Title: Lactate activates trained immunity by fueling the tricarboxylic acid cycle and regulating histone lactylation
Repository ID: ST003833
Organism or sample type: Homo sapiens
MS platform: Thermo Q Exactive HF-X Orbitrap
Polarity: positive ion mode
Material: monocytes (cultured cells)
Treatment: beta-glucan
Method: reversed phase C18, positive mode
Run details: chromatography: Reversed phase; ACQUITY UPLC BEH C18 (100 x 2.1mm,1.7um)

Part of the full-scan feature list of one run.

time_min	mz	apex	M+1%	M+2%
0.67	305.918	2.9e5	-	-
0.67	198.086	2.9e5	-	-
0.67	318.001	2.8e5	-	-
0.67	261.108	2.6e5	-	-
0.67	175.058	2.3e5	-	-
0.67	326.107	2.3e5	-	-
0.67	350.084	2.3e5	-	-
0.67	392.977	2.2e5	-	-
0.67	243.097	2.0e5	-	-
0.67	252.107	1.9e5	-	-
0.67	262.103	1.9e5	-	-
0.67	370.995	1.8e5	-	-
0.67	360.012	1.8e5	-	-
0.67	168.043	1.7e5	-	-
0.67	266.123	1.7e5	-	-
0.67	333.975	1.7e5	-	-
0.67	380.094	1.6e5	-	-
0.67	266.055	1.6e5	-	-
0.67	340.019	1.5e5	-	-
0.67	266.087	1.4e5	-	-
0.67	241.049	1.4e5	-	-
0.67	359.013	1.3e5	-	-
0.67	348.089	1.3e5	-	-
0.67	343.039	1.2e5	-	-
0.67	283.936	1.1e5	-	-
0.67	245.980	7.9e4	-	-
0.67	390.022	7.7e4	-	-
0.69	365.105	3.1e5	-	-
0.69	152.022	2.8e5	-	-
0.69	214.051	2.7e5	-	-
0.69	266.074	2.3e5	-	-
0.69	191.032	2.3e5	-	-
0.69	162.137	2.1e5	-	-
0.69	204.133	1.9e5	-	-
0.69	203.103	1.8e5	-	-
0.69	234.097	1.6e5	-	-
0.69	242.069	1.4e5	-	-
0.69	234.108	1.4e5	-	-
0.69	302.063	1.4e5	-	-
0.69	260.053	1.1e5	-	-
0.69	205.082	1.1e5	-	-
0.69	224.059	1.1e5	-	-
0.69	306.093	1.0e5	-	-
0.69	198.124	7.5e4	-	-
0.71	230.152	3.3e5	-	-
0.71	201.087	3.1e5	-	-
0.71	210.043	3.0e5	-	-
0.71	213.123	2.8e5	-	-
0.71	282.119	2.7e5	-	-
0.71	187.108	2.7e5	-	-
0.71	379.083	2.6e5	-	-
0.71	261.144	2.5e5	-	-
0.71	314.006	2.3e5	-	-
0.71	386.051	2.2e5	-	-
0.71	276.107	2.2e5	-	-
0.71	199.046	2.1e5	-	-
0.71	224.113	2.1e5	-	-
0.71	279.047	1.9e5	-	-
0.71	292.102	1.9e5	-	-
0.71	262.092	1.9e5	-	-
0.71	238.074	1.9e5	-	-
0.71	236.058	1.8e5	-	-
0.71	293.028	1.8e5	-	-
0.71	198.043	1.6e5	-	-
0.71	225.016	1.6e5	-	-
0.71	246.144	1.6e5	-	-
0.71	219.134	1.6e5	-	-
0.71	194.048	1.6e5	-	-
0.71	276.126	1.5e5	-	-
0.71	233.113	1.4e5	-	-
0.71	192.087	1.4e5	-	-
0.71	274.014	1.4e5	-	-
0.71	230.113	1.3e5	-	-
0.71	270.980	1.2e5	-	-
0.71	233.067	1.1e5	-	-
0.71	216.098	1.0e5	-	-
0.71	398.051	1.0e5	-	-
0.71	350.050	9.8e4	-	-
0.71	351.058	9.3e4	-	-
0.71	200.092	9.2e4	-	-
0.71	219.105	9.2e4	-	-
0.71	216.086	8.9e4	-	-
0.71	256.048	8.8e4	-	-
0.71	277.103	8.3e4	-	-
0.71	202.015	8.0e4	-	-
0.71	294.023	7.7e4	-	-
0.71	232.129	6.8e4	-	-
0.71	268.115	6.6e4	-	-
0.71	186.112	6.6e4	-	-
0.71	238.927	6.0e4	-	-
0.71	231.026	5.5e4	-	-
0.71	238.038	5.5e4	-	-
0.71	245.042	4.6e4	-	-
0.73	219.005	3.2e5	-	-
0.73	273.037	2.9e5	-	-
0.73	375.986	2.5e5	-	-
0.73	303.046	2.3e5	-	-
0.73	207.005	2.3e5	-	-
0.73	158.922	2.2e5	-	-
0.73	219.097	2.2e5	-	-
0.73	237.016	2.1e5	-	-
0.73	284.052	1.9e5	-	-
0.73	245.076	1.8e5	-	-
0.73	222.112	1.6e5	-	-
0.73	267.058	1.5e5	-	-
0.73	223.999	1.4e5	-	-
0.73	260.160	1.1e5	-	-
0.73	335.073	9.3e4	-	-
0.73	151.011	9.3e4	-	-
0.73	312.014	8.8e4	-	-
0.73	350.030	7.6e4	-	-
0.73	259.021	5.6e4	-	-
0.73	213.016	5.4e4	-	-
0.73	195.005	3.3e4	-	-
0.76	166.058	1.5e5	-	-
0.76	224.956	1.0e5	-	-
0.78	285.917	2.8e5	-	-
0.78	224.948	2.8e5	-	-
0.78	210.960	2.6e5	-	-
0.78	276.910	2.1e5	-	-
0.78	193.930	2.0e5	-	-
0.78	208.982	1.6e5	-	-
0.78	374.886	1.2e5	-	-
0.78	215.912	1.2e5	-	-
0.78	267.883	1.0e5	-	-
0.78	364.926	9.3e4	-	-
0.78	277.918	9.0e4	-	-
0.78	337.888	7.9e4	-	-
0.78	215.948	7.0e4	-	-
0.78	375.895	6.5e4	-	-
0.78	291.906	5.6e4	-	-
0.78	211.940	5.3e4	-	-
0.78	229.927	5.2e4	-	-
0.78	231.011	4.5e4	-	-
0.78	268.891	3.7e4	-	-
0.78	348.857	3.7e4	-	-
0.78	270.952	2.9e4	-	-
0.81	312.954	1.7e5	-	-
0.81	233.946	8.9e4	-	-
0.81	229.974	6.8e4	-	-
0.81	373.933	5.8e4	-	-
0.81	213.932	4.6e4	-	-
0.81	383.894	4.6e4	-	-
0.81	190.988	3.5e4	-	-
0.81	173.980	3.2e4	-	-
0.81	185.901	2.8e4	-	-
0.84	241.927	2.0e5	-	-
0.84	366.942	1.1e5	-	-
0.84	194.938	7.4e4	-	-
0.84	321.961	6.3e4	-	-
0.84	196.944	6.2e4	-	-
0.84	286.925	5.7e4	-	-
0.84	324.939	3.6e4	-	-
0.84	251.888	3.6e4	-	-
0.84	271.973	3.3e4	-	-
0.84	197.952	2.7e4	-	-
0.84	213.026	2.5e4	-	-
0.86	346.009	3.2e5	8	-
0.86	268.965	3.0e5	-	-
0.86	242.935	2.2e5	-	-
0.86	349.017	1.9e5	-	-
0.86	329.943	1.8e5	-	-
0.86	293.098	1.7e5	-	-
0.86	259.938	1.2e5	-	-
0.86	339.904	1.2e5	-	-
0.86	235.998	1.2e5	-	-
0.86	226.963	1.2e5	-	-
0.86	278.979	1.2e5	-	-
0.86	168.990	1.1e5	-	-
0.86	235.092	9.5e4	-	-
0.86	325.043	8.7e4	-	-
0.86	205.951	7.8e4	-	-
0.86	244.973	7.4e4	-	-
0.86	287.969	7.3e4	-	-
0.86	351.012	7.2e4	-	-
0.86	171.005	6.9e4	-	-
0.86	397.012	6.8e4	-	-
0.86	150.979	5.8e4	-	-
0.86	217.003	5.7e4	-	-
0.86	240.970	5.6e4	-	-
0.86	275.008	5.4e4	-	-
0.86	244.935	5.3e4	-	-
0.86	189.008	5.1e4	-	-
0.86	165.034	4.9e4	-	-
0.86	222.018	4.8e4	-	-
0.86	185.985	4.7e4	-	-
0.86	168.982	4.7e4	-	-
0.86	375.948	4.5e4	-	-
0.86	249.018	4.5e4	-	-
0.86	269.973	4.1e4	-	-
0.86	240.012	3.6e4	-	-
0.86	172.520	3.4e4	-	-
0.86	231.967	3.2e4	-	-
0.86	246.931	2.6e4	-	-
0.86	254.000	2.4e4	-	-
0.86	157.990	2.2e4	-	-
0.89	243.943	1.3e5	-	-
0.89	225.932	1.0e5	-	-
0.89	230.982	1.0e5	-	-
0.89	316.994	7.8e4	-	-
